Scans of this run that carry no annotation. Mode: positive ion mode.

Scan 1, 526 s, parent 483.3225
466.4546 (100)
465.4357 (40)
464.7583 (10)
451.3830 (16)
447.6874 (6)
441.3661 (7)
439.0086 (10)
425.3847 (32)
423.2393 (31)
421.3633 (14)
413.1421 (11)
410.8238 (13)
409.3669 (24)
401.2697 (17)
369.2051 (7)
362.3391 (28)
343.2732 (9)
325.3575 (12)
316.8538 (8)
299.6803 (6)
239.1933 (18)
227.2016 (58)
226.2452 (8)
223.0312 (14)
171.1348 (15)
135.0866 (6)
123.0630 (10)
104.0780 (7)

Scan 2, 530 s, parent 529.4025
529.4050 (24)
511.3902 (7)
346.3358 (3)
258.1109 (2)
184.0743 (100)
106.0249 (4)
104.1075 (47)

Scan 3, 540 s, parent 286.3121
286.3129 (100)
268.2653 (26)

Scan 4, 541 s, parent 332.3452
314.3781 (100)
296.2315 (7)
287.3536 (20)
279.1590 (12)
274.1948 (5)
272.1328 (11)
270.2706 (4)
269.2503 (36)
260.2402 (18)
255.8639 (18)
254.1589 (6)
249.8981 (12)
246.8899 (6)
240.1620 (7)
236.2534 (19)
226.2872 (16)
202.2443 (9)
194.1296 (7)
189.1162 (13)
173.1060 (23)
146.0781 (24)
118.0479 (13)
107.1218 (20)
106.1405 (39)
91.0260 (12)

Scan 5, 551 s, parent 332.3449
315.2481 (11)
313.3344 (100)
286.2637 (4)
276.3154 (3)
274.0184 (7)
272.0518 (9)
271.3358 (10)
254.0607 (3)
246.9717 (7)
244.9974 (10)
240.2920 (17)
234.2126 (3)
228.1196 (2)
220.1281 (6)
209.0537 (6)
124.1637 (5)
86.1102 (3)
84.0949 (5)

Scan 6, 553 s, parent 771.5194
754.8994 (5)
753.8619 (20)
741.3344 (12)
739.9410 (10)
713.4000 (11)
712.5640 (8)
711.3537 (18)
692.4906 (9)
690.0730 (12)
689.2315 (18)
688.4868 (7)
686.3159 (7)
673.8754 (5)
658.7455 (8)
655.3821 (7)
642.5035 (22)
631.0932 (5)
586.3364 (12)
585.3848 (15)
548.3351 (12)
530.2288 (100)
529.2275 (56)
476.1790 (8)
441.6690 (12)
420.3683 (5)
364.1077 (6)
363.1130 (8)
250.2665 (6)

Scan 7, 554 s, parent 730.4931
713.5488 (100)
711.5942 (3)
695.5712 (5)
671.5085 (3)
669.5250 (3)
657.6014 (3)
656.8344 (5)
649.2549 (3)
648.4661 (2)
645.3913 (2)
639.4562 (7)
602.0137 (3)
601.2716 (59)
600.4689 (20)
599.4383 (6)
583.3784 (29)
545.1902 (30)
543.8343 (6)
527.3314 (11)
503.2448 (4)
489.2996 (4)
379.2841 (4)
343.3521 (3)
309.2803 (3)
299.2571 (3)
265.1221 (5)
221.1003 (2)

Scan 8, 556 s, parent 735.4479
718.4443 (7)
717.3139 (8)
677.0802 (17)
673.8939 (6)
662.5157 (14)
661.5677 (45)
660.9025 (7)
647.5568 (5)
640.6329 (10)
639.5412 (9)
631.4131 (5)
583.4654 (15)
481.3812 (8)
458.4273 (6)
457.2559 (100)
435.3943 (7)
427.3743 (19)
379.3584 (7)
302.3253 (6)
301.2145 (29)
219.2475 (10)
184.1427 (10)

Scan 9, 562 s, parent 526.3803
509.4567 (8)
508.4024 (100)
507.4635 (39)
506.5573 (3)
465.3647 (3)
186.0481 (6)
185.1248 (9)
184.0207 (24)

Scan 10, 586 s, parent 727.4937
709.8593 (7)
669.6111 (8)
668.5458 (3)
667.7587 (4)
664.9271 (2)
645.4363 (5)
642.5367 (6)
557.2525 (3)
459.5194 (2)
382.3301 (3)
364.3549 (100)
363.3461 (18)
199.1230 (2)

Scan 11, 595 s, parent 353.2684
353.2685 (100)
337.7893 (2)
311.2350 (2)
281.2589 (4)
274.1125 (2)
192.8255 (2)
173.1817 (2)
149.0491 (2)
138.0776 (2)
128.9542 (2)
111.1050 (2)
97.1016 (2)
92.9327 (2)

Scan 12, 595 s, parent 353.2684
336.3668 (58)
335.3143 (100)
334.2399 (18)
322.7250 (5)
321.2990 (7)
311.2837 (12)
310.3270 (9)
309.3255 (5)
308.6796 (11)
293.2629 (12)
279.2283 (15)
275.1608 (7)
269.1429 (9)
268.1546 (9)
261.2746 (23)
247.2170 (4)
236.1222 (4)
225.2535 (7)
211.1978 (4)
172.1079 (12)
171.1348 (4)
169.1941 (9)
151.0984 (8)
142.1815 (5)
137.1583 (13)
129.1202 (4)
116.9769 (6)
110.8520 (8)

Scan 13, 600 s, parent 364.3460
346.3706 (59)
345.3762 (17)
290.3089 (69)
289.3437 (7)
272.3172 (100)
254.3020 (23)
253.3197 (7)

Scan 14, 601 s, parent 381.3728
347.6916 (87)
340.0587 (81)
263.0733 (82)
233.1825 (90)
198.0008 (77)
150.1964 (82)
137.0401 (77)
128.9555 (100)

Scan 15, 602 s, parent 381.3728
364.3607 (100)
363.2437 (36)
346.4081 (21)
323.2567 (5)
321.0294 (5)
289.2066 (3)
279.2786 (4)
271.2351 (2)
223.1849 (2)

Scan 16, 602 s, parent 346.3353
328.3983 (5)
298.2977 (2)
290.2748 (15)
272.3105 (100)
271.2979 (32)
254.3004 (38)
253.3165 (14)
252.2972 (3)
185.1499 (2)
164.1724 (3)
156.1832 (2)
150.0642 (3)
149.0505 (5)
144.1345 (3)
137.1336 (2)
136.0798 (3)
135.0919 (11)
129.0798 (3)
125.1632 (3)
124.0862 (2)
122.0707 (3)
115.0820 (3)
113.1547 (3)
112.1480 (3)
111.1402 (6)
96.0851 (3)
95.0704 (4)
82.0706 (2)

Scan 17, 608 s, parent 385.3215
385.3217 (66)
324.3283 (100)

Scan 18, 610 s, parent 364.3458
346.3597 (53)
345.3741 (15)
344.3047 (3)
290.3235 (76)
272.2939 (100)
271.2875 (18)
253.2888 (8)
103.0698 (3)

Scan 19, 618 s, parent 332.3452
315.2278 (5)
314.3246 (100)
292.1045 (5)
290.3193 (2)
276.9928 (10)
255.1266 (3)
254.0488 (16)
245.1703 (6)
231.9754 (2)
224.2511 (8)
178.1694 (10)
161.9134 (3)
106.1126 (9)
102.0058 (4)
91.1051 (14)
88.0858 (5)

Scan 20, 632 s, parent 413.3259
404.7687 (30)
395.3270 (62)
386.3018 (34)
365.1344 (9)
355.3020 (100)
354.6596 (12)
353.1854 (63)
345.0704 (27)
332.1656 (16)
331.1330 (71)
329.0006 (26)
328.2027 (25)
325.3349 (18)
301.1074 (7)
297.2750 (32)
284.0913 (3)
278.2181 (4)
270.2408 (30)
265.1603 (43)
255.1786 (26)
245.1065 (6)
223.0306 (5)
207.1113 (21)
199.2441 (3)
196.1712 (13)
185.1538 (14)
147.0841 (6)
128.9254 (51)

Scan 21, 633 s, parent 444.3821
429.2625 (26)
427.4897 (83)
426.4885 (100)
425.6713 (13)
421.3458 (9)
416.2888 (10)
391.2086 (10)
387.1739 (9)
386.2007 (49)
384.3623 (44)
382.4467 (23)
377.3689 (18)
371.3483 (8)
370.2844 (13)
366.4337 (9)
363.0247 (10)
360.7668 (17)
357.1060 (17)
338.3965 (31)
325.1810 (21)
311.2932 (64)
282.1555 (7)
272.1136 (13)
257.1368 (12)
201.2348 (8)
176.9725 (13)
170.0756 (10)
151.0157 (11)

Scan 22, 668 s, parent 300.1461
300.1465 (100)
282.2810 (1)
268.2656 (3)
235.0845 (1)
230.9624 (1)
202.9090 (1)
200.2023 (1)
182.0336 (1)
170.8688 (1)
134.0974 (1)
109.0888 (1)

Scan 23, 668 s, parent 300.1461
284.1480 (5)
283.2376 (73)
282.3048 (91)
281.2945 (8)
273.2386 (3)
269.3211 (23)
268.2917 (100)
264.2177 (6)
244.1835 (5)
241.1589 (4)
230.2336 (2)
226.0808 (4)
225.1194 (18)
200.0811 (6)
199.1134 (5)
193.2433 (8)
138.0949 (5)
123.0996 (7)
81.0772 (2)
74.0264 (6)

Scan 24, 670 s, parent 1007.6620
991.0970 (14)
989.8083 (68)
989.1465 (43)
985.9719 (16)
963.4081 (100)
949.3992 (50)
947.5329 (48)
933.5695 (30)
926.0004 (30)
925.2258 (83)
922.4071 (62)
891.6033 (43)
880.5671 (23)
837.6221 (27)
836.0074 (26)
819.6348 (43)
777.6425 (20)
757.6156 (18)
751.5233 (76)
747.5305 (49)
739.3846 (26)
720.5928 (25)
701.4675 (90)
700.5643 (12)
697.2054 (18)
681.5237 (32)
629.6145 (28)
323.1713 (21)

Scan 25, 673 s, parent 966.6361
949.4017 (59)
931.6108 (66)
923.7234 (17)
908.4895 (17)
906.6295 (19)
893.8967 (21)
893.2521 (39)
884.5409 (100)
881.3354 (48)
850.4196 (32)
848.2085 (13)
841.6746 (25)
837.3751 (33)
824.5100 (26)
818.7184 (21)
802.5099 (26)
739.2154 (17)
720.7621 (13)
689.5909 (13)
660.2073 (14)
659.1183 (39)
632.4231 (15)
599.4626 (16)
590.1357 (29)
575.3060 (13)
353.2416 (14)
269.0393 (13)
259.1089 (16)

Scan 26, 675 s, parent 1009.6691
992.8201 (25)
991.7131 (27)
951.3857 (30)
950.3661 (13)
949.4067 (41)
947.7362 (21)
939.6829 (12)
932.5257 (22)
931.6328 (23)
927.5388 (100)
926.3682 (14)
895.3533 (25)
894.6700 (11)
879.6116 (20)
876.5914 (13)
875.6056 (17)
852.2773 (14)
838.8548 (56)
837.6019 (18)
782.4800 (15)
726.7577 (16)
725.6442 (10)
704.3811 (27)
672.6214 (20)
567.4248 (23)
397.3358 (12)
357.3260 (15)
329.1705 (18)

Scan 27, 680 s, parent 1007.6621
990.9702 (28)
989.1348 (21)
977.9135 (85)
964.5092 (21)
963.1693 (65)
949.7591 (50)
948.2318 (48)
947.6118 (55)
939.0933 (90)
932.5003 (16)
925.8054 (27)
925.1926 (37)
922.9362 (67)
901.6088 (36)
893.7626 (37)
883.3685 (31)
877.5052 (20)
868.3027 (44)
837.5857 (100)
743.5265 (37)
729.6133 (26)
711.4903 (14)
703.6393 (48)
701.3047 (63)
671.7216 (21)
615.4513 (20)
554.9197 (38)
439.3211 (42)

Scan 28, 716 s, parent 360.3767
340.7460 (3)
324.4036 (3)
273.0879 (3)
272.2114 (4)
270.0278 (2)
260.8625 (2)
246.1683 (4)
185.2005 (2)
122.1141 (100)
106.1348 (11)
105.0657 (33)
88.0943 (3)
85.0632 (4)

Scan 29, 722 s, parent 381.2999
381.3919 (1)
381.3537 (27)
381.3017 (25)
380.4378 (1)
380.4264 (1)
380.3900 (1)
380.3524 (100)

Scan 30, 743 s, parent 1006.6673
993.1133 (2)
988.5600 (3)
939.9458 (3)
921.7723 (2)
915.9871 (2)
877.7370 (3)
859.6443 (3)
843.6960 (2)
823.7769 (5)
821.4755 (45)
820.5945 (26)
819.3856 (6)
818.3476 (3)
803.5649 (18)
765.3085 (100)
764.5907 (20)
763.4943 (6)
747.5197 (11)
731.5381 (8)
710.3953 (2)
709.5474 (38)
708.9261 (30)
691.4677 (2)
675.5845 (2)
655.3731 (2)
653.2692 (25)
651.5591 (2)
599.3986 (12)

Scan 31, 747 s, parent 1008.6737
1008.6643 (25)
923.5128 (11)
897.6604 (25)
879.4352 (5)
823.3142 (66)
822.5054 (42)
821.7530 (11)
820.9187 (13)
806.2984 (6)
805.5222 (6)
767.3334 (89)
766.1879 (100)
750.6941 (12)
749.4482 (17)
748.5374 (6)
733.4341 (11)
731.6302 (12)
728.5935 (6)
711.3358 (16)
710.4679 (34)
709.3586 (26)
675.1786 (9)
655.3801 (15)
653.1298 (6)
637.3712 (12)
621.3996 (6)
601.4415 (8)
600.4957 (13)

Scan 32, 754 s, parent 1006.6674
964.9237 (6)
948.8798 (21)
939.1661 (9)
925.0326 (23)
921.3365 (7)
863.6831 (8)
862.9617 (6)
822.5005 (7)
821.3241 (67)
803.3550 (16)
787.2742 (7)
766.0754 (14)
765.3193 (100)
764.6108 (43)
747.4045 (10)
731.3751 (9)
709.4571 (62)
708.8411 (17)
707.0506 (9)
698.6048 (8)
653.3292 (40)
651.1954 (12)
635.2688 (14)
604.2643 (6)
599.3082 (19)
583.4285 (10)
477.1120 (7)
319.2408 (6)

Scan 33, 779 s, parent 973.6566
955.5462 (34)
946.6163 (9)
943.9456 (20)
937.8767 (7)
930.9166 (10)
917.4443 (11)
916.7380 (10)
915.6125 (6)
913.6308 (29)
907.0467 (9)
905.2054 (21)
875.6293 (11)
871.5381 (10)
857.3650 (13)
854.3828 (18)
781.0721 (7)
741.8471 (7)
731.4952 (17)
680.5624 (10)
661.5345 (7)
635.3076 (8)
617.2026 (15)
555.3536 (100)
491.7631 (13)
463.4516 (10)
385.2673 (10)
284.3552 (6)
227.2668 (11)

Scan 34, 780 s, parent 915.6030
898.3808 (32)
889.1232 (22)
885.9411 (15)
870.0715 (38)
863.0417 (11)
857.4566 (56)
847.2106 (40)
833.8048 (54)
833.0452 (51)
831.2625 (78)
829.2777 (38)
809.5304 (84)
775.3284 (34)
773.8055 (12)
739.1863 (58)
675.5955 (9)
659.3367 (31)
655.3366 (84)
650.6165 (14)
641.6621 (42)
637.3126 (52)
631.1237 (50)
559.2802 (22)
517.8712 (63)
499.4129 (100)
497.2960 (16)
408.0154 (15)
269.2573 (19)

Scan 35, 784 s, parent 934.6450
902.7100 (3)
899.5965 (30)
890.2177 (3)
876.5651 (24)
874.5808 (5)
861.4288 (13)
859.9470 (5)
852.6419 (15)
843.8727 (13)
842.9457 (7)
823.9914 (3)
805.3264 (12)
787.5937 (20)
749.5188 (100)
748.8580 (37)
747.8624 (19)
737.9387 (4)
731.5181 (46)
693.4690 (46)
692.2294 (12)
675.5382 (8)
648.2727 (3)
639.5454 (8)
637.4598 (18)
635.8022 (6)
568.7168 (3)
546.3428 (4)
527.3678 (16)

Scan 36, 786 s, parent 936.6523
901.6717 (12)
862.7925 (9)
854.7589 (20)
851.4820 (41)
814.9485 (8)
807.3134 (8)
806.3431 (7)
789.6161 (16)
788.8068 (14)
751.3149 (61)
750.5126 (24)
749.6940 (47)
733.4065 (35)
732.4363 (11)
695.4186 (23)
694.3826 (18)
693.6774 (15)
677.0734 (9)
661.1981 (18)
660.1808 (26)
659.3636 (100)
658.3734 (15)
653.8026 (9)
638.3193 (14)
637.4642 (52)
629.4935 (12)
628.3652 (8)
584.3900 (11)

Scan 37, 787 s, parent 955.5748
936.8817 (17)
933.0580 (6)
925.5671 (26)
924.6803 (14)
919.7733 (10)
909.7590 (7)
907.3062 (11)
899.5591 (90)
897.4379 (8)
895.3877 (7)
873.3632 (11)
870.2755 (6)
867.0493 (13)
759.4628 (10)
742.3395 (9)
736.5248 (9)
733.4648 (11)
711.4313 (9)
695.4377 (14)
693.7161 (6)
677.3481 (100)
672.4405 (8)
663.4359 (30)
647.2603 (6)
634.8878 (7)
633.2249 (7)
600.2088 (7)
419.3154 (6)

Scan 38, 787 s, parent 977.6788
961.0942 (43)
959.3160 (54)
947.6417 (24)
941.5731 (61)
920.5007 (100)
912.9370 (21)
908.9891 (36)
895.6310 (37)
883.7825 (32)
837.5101 (32)
793.6057 (41)
732.0341 (24)
729.4727 (18)
718.3734 (32)
717.5402 (34)
680.3831 (62)
649.6230 (24)
643.2762 (27)
639.5701 (58)
637.4447 (26)
616.7014 (32)
613.2394 (100)
575.2582 (19)
490.3058 (40)
458.2831 (27)
397.3004 (27)
339.2615 (19)
250.9414 (29)

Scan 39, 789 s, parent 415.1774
398.2746 (13)
397.3166 (7)
357.1956 (5)
354.4175 (3)
328.3662 (3)
309.1275 (100)
307.2411 (5)
297.1719 (3)
267.1997 (17)
265.1983 (6)
249.1433 (84)
231.1257 (35)
219.1327 (61)
213.0581 (17)
207.1742 (4)
203.2104 (5)
201.0808 (42)
189.1359 (13)
187.0684 (4)
185.2247 (6)
179.1335 (4)
171.1734 (9)
161.1324 (11)
159.0578 (82)
149.0134 (19)
133.0257 (3)
119.1094 (13)
107.0429 (78)

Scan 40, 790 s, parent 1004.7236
987.4257 (71)
986.6843 (66)
961.0261 (20)
946.1222 (18)
945.1205 (40)
931.5165 (18)
922.6135 (65)
916.5429 (31)
906.7241 (57)
883.5186 (38)
843.4858 (13)
819.4512 (30)
816.9307 (40)
796.9569 (41)
784.9227 (25)
762.5162 (14)
750.0899 (32)
731.5109 (100)
711.3588 (49)
696.4415 (37)
691.3343 (31)
637.3492 (31)
634.1573 (32)
582.8552 (23)
577.3125 (16)
529.2881 (20)
527.3886 (55)
490.5165 (25)

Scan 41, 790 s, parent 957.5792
938.5355 (14)
925.6080 (20)
901.6488 (100)
899.1680 (33)
883.6223 (29)
880.1179 (31)
872.4315 (23)
862.9824 (36)
837.6310 (38)
794.4546 (11)
747.3455 (10)
724.3788 (10)
699.3892 (30)
697.4601 (60)
696.3406 (77)
679.3736 (59)
678.5251 (52)
665.5920 (92)
664.5193 (19)
663.8808 (35)
656.5170 (18)
650.7765 (35)
649.4915 (19)
641.3671 (61)
565.3696 (8)
554.1913 (7)
529.2680 (21)
503.1956 (19)

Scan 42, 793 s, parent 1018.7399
1002.5951 (17)
991.6970 (5)
977.3156 (14)
975.7847 (7)
960.6357 (54)
958.6660 (49)
955.6254 (100)
944.8446 (17)
933.3093 (5)
926.6876 (10)
925.6110 (17)
902.6640 (8)
871.5479 (7)
866.8171 (12)
801.7569 (12)
786.4949 (24)
763.2090 (11)
741.2934 (7)
702.4208 (8)
677.3701 (21)
675.5618 (15)
663.3300 (14)
639.6174 (7)
584.8592 (21)
562.1912 (9)
529.3642 (10)
460.7081 (12)
375.4248 (16)

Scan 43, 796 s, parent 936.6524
921.5856 (5)
901.7476 (31)
851.6346 (10)
845.6146 (8)
807.4172 (25)
806.5783 (24)
791.5396 (16)
789.6358 (16)
754.7062 (5)
752.2426 (5)
751.3455 (70)
750.2800 (100)
749.0325 (8)
733.5547 (33)
732.3494 (21)
695.3465 (32)
694.3092 (17)
693.5728 (13)
692.7429 (8)
676.4604 (7)
661.5878 (18)
659.4854 (75)
638.4337 (6)
637.5074 (29)
629.5950 (11)
528.5482 (12)
527.4951 (7)
259.2631 (8)

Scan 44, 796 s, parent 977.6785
959.7608 (22)
949.1982 (32)
942.1848 (13)
941.0270 (13)
932.7700 (24)
920.6440 (58)
919.4906 (48)
917.8030 (100)
914.4555 (14)
903.5629 (64)
895.7318 (66)
889.6768 (12)
879.7195 (38)
861.6552 (48)
859.4397 (79)
835.5798 (32)
826.7491 (38)
732.5507 (32)
717.6528 (36)
716.1050 (51)
694.5367 (33)
693.3870 (22)
674.3038 (46)
621.1129 (19)
581.3615 (70)
529.0560 (85)
490.5660 (36)
259.2949 (28)

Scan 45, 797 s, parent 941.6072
663.4584 (63)
662.4753 (100)
661.4636 (34)
633.5515 (6)
632.4515 (11)

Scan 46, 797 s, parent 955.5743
940.0441 (2)
925.6913 (4)
900.9108 (2)
899.5317 (100)
898.6522 (11)
881.4165 (3)
873.3746 (3)
870.6534 (3)
843.4504 (22)
695.6083 (3)
677.4260 (18)
676.1708 (4)
663.6733 (4)
657.5440 (2)
621.4511 (3)

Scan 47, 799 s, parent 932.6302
914.6530 (10)
903.1854 (12)
902.4323 (16)
901.4446 (18)
900.4612 (100)
897.6934 (32)
872.7097 (13)
871.6967 (6)
870.4869 (7)
865.1016 (11)
850.6190 (18)
849.9832 (6)
803.5515 (7)
787.4877 (82)
773.5394 (9)
747.0627 (11)
732.6035 (10)
676.2095 (9)
672.7495 (21)
660.2225 (19)
635.8884 (5)
632.4227 (18)
626.2731 (9)
604.2922 (29)
603.2403 (11)
283.0447 (8)
259.1625 (9)
203.1800 (9)

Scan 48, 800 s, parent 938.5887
896.6265 (12)
856.5905 (6)
720.4767 (8)
662.3916 (53)
661.4008 (46)
660.4061 (100)
659.4396 (62)
638.4496 (26)
637.5300 (10)
631.3809 (7)
630.3575 (12)
444.2280 (5)

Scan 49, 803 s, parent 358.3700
341.1933 (30)
340.3289 (100)
339.3436 (27)
330.9832 (4)
300.2208 (3)
299.2365 (3)
298.0374 (3)
297.2561 (8)
285.0586 (4)
268.3159 (37)
263.2469 (2)
261.1611 (4)
248.2794 (4)
240.1512 (2)
214.1695 (4)
212.1641 (7)
207.1691 (3)
169.1847 (4)
145.0680 (21)
112.1444 (2)
106.1393 (8)
88.0924 (3)

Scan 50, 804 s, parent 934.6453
917.4668 (4)
903.5292 (8)
902.3997 (30)
894.8489 (15)
891.2161 (12)
890.1685 (18)
876.4348 (100)
874.5626 (77)
868.4236 (12)
852.5419 (43)
814.6821 (21)
803.5286 (13)
789.7673 (14)
779.4267 (6)
749.5278 (99)
731.7228 (35)
703.2659 (21)
693.4946 (61)
678.1213 (17)
675.6422 (3)
650.5862 (7)
619.3965 (3)
618.4888 (13)
605.9977 (4)
566.2519 (19)
564.2833 (11)
527.4174 (40)
353.2586 (13)

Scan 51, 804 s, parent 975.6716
958.8909 (13)
947.6880 (27)
941.7337 (7)
931.7838 (12)
927.6058 (46)
917.1638 (7)
916.4576 (9)
915.6777 (100)
904.9533 (6)
892.8018 (36)
890.8498 (35)
863.7186 (45)
859.3119 (4)
839.6316 (44)
832.6954 (31)
810.9463 (19)
794.5485 (25)
779.7429 (16)
689.1152 (41)
667.4756 (4)
623.2009 (51)
621.2925 (38)
611.2581 (5)
570.0369 (32)
556.4832 (24)
471.3416 (30)
440.2584 (19)
352.1863 (25)

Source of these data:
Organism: Homo sapiens
MS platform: LTQ Orbitrap Velos
Study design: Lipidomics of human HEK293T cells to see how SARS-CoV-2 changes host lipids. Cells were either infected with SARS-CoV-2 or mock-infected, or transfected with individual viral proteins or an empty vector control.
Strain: HEK293T
Material: cells
Treatment: viral protein orf8 plasmid
Time: 48 h
Study: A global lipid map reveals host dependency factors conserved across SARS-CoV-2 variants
